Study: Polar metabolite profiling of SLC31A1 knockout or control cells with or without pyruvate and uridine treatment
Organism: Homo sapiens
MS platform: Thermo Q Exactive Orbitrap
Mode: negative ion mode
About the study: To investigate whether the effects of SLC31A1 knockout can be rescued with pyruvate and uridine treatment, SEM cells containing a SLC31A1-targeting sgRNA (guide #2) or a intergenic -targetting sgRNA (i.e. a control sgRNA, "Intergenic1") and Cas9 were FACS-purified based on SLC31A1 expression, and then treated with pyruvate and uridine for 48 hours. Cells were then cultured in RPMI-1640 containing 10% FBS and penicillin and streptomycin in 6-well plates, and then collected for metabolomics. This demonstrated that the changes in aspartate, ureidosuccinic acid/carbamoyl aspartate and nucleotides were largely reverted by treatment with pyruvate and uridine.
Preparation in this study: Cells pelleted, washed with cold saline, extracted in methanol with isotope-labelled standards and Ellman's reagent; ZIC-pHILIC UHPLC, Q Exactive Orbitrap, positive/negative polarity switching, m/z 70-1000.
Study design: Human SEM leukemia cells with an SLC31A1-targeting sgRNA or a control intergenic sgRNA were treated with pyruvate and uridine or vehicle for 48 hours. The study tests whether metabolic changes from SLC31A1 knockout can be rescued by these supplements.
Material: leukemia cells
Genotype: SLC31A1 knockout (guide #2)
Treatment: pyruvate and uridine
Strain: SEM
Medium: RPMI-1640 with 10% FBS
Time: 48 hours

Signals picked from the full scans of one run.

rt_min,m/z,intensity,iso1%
7.00,288.917,1.1e5,-
7.00,154.048,1.0e5,-
7.00,144.002,8.8e4,-
7.00,134.025,8.8e4,-
7.00,373.022,8.1e4,-
7.00,100.040,7.6e4,-
7.02,235.046,2.2e5,-
7.02,245.039,1.7e5,-
7.02,364.955,1.0e5,-
7.03,122.085,1.0e6,-
7.03,142.015,9.9e5,-
7.03,165.067,8.9e5,-
7.03,120.038,4.4e5,-
7.03,126.020,2.0e5,-
7.03,271.046,1.9e5,-
7.03,200.998,1.9e5,-
7.03,273.061,1.8e5,-
7.03,256.046,1.7e5,-
7.03,365.010,1.5e5,-
7.03,147.049,1.2e5,-
7.03,215.056,9.9e4,-
7.03,266.060,7.9e4,-
7.05,364.944,1.2e5,-
7.05,625.065,8.1e4,-
7.05,151.051,4.7e5,-
7.05,189.041,3.1e5,-
7.05,124.004,2.6e5,-
7.05,304.067,2.1e5,-
7.05,289.056,2.0e5,-
7.05,353.036,1.6e5,-
7.05,140.035,1.6e5,-
7.05,130.040,1.5e5,-
7.05,593.959,1.5e5,-
7.05,137.024,1.4e5,-
7.05,191.029,1.2e5,-
7.05,157.014,1.2e5,-
7.05,313.056,1.2e5,-
7.05,77.013,1.1e5,-
7.05,129.056,1.1e5,-
7.05,254.015,1.1e5,-
7.05,199.991,9.9e4,-
7.05,140.024,9.4e4,-
7.05,215.067,9.0e4,-
7.05,329.051,8.3e4,-
7.05,232.054,8.2e4,-
7.05,366.040,8.0e4,-
7.05,579.001,7.3e4,-
7.08,146.046,1.3e6,-
7.08,141.019,6.3e5,-
7.08,217.035,6.1e5,-
7.08,139.999,2.2e5,-
7.08,518.963,1.6e5,-
7.08,116.007,1.3e5,-
7.08,131.024,1.2e5,-
7.08,386.973,9.5e4,-
7.08,166.070,8.5e4,-
7.08,371.062,7.4e4,-
7.10,378.989,1.9e5,-
7.10,317.052,1.8e5,-
7.10,463.083,8.6e4,-
7.10,265.056,7.0e5,-
7.10,120.070,6.6e5,-
7.10,71.014,5.4e5,-
7.10,113.024,4.7e5,-
7.10,273.073,2.9e5,-
7.10,286.919,2.8e5,-
7.10,237.062,2.5e5,-
7.10,144.030,2.2e5,-
7.10,203.056,1.9e5,-
7.10,397.041,1.8e5,-
7.10,274.057,1.7e5,-
7.10,423.058,1.6e5,-
7.10,359.062,1.6e5,-
7.10,201.088,1.4e5,-
7.10,557.020,1.3e5,23
7.10,334.050,1.2e5,-
7.10,465.100,1.2e5,-
7.10,405.028,9.6e4,-
7.10,189.004,9.4e4,-
7.10,503.049,8.9e4,-
7.10,227.020,7.4e4,-
7.10,387.058,7.1e4,-
7.12,322.004,4.1e5,-
7.12,319.987,1.7e5,-
7.13,426.937,1.2e6,-
7.13,276.988,1.0e6,13
7.13,260.993,7.9e5,-
7.13,275.980,7.0e5,-
7.13,350.976,6.9e5,14
7.13,303.975,6.7e5,-
7.13,122.991,6.7e5,-
7.13,273.977,6.7e5,-
7.13,153.067,6.6e5,-
7.13,207.051,6.2e5,-
7.13,110.991,6.2e5,-
7.13,390.037,5.8e5,-
7.13,165.996,5.6e5,-
7.13,135.056,4.1e5,-
7.13,275.004,3.7e5,-
7.13,287.058,3.5e5,17
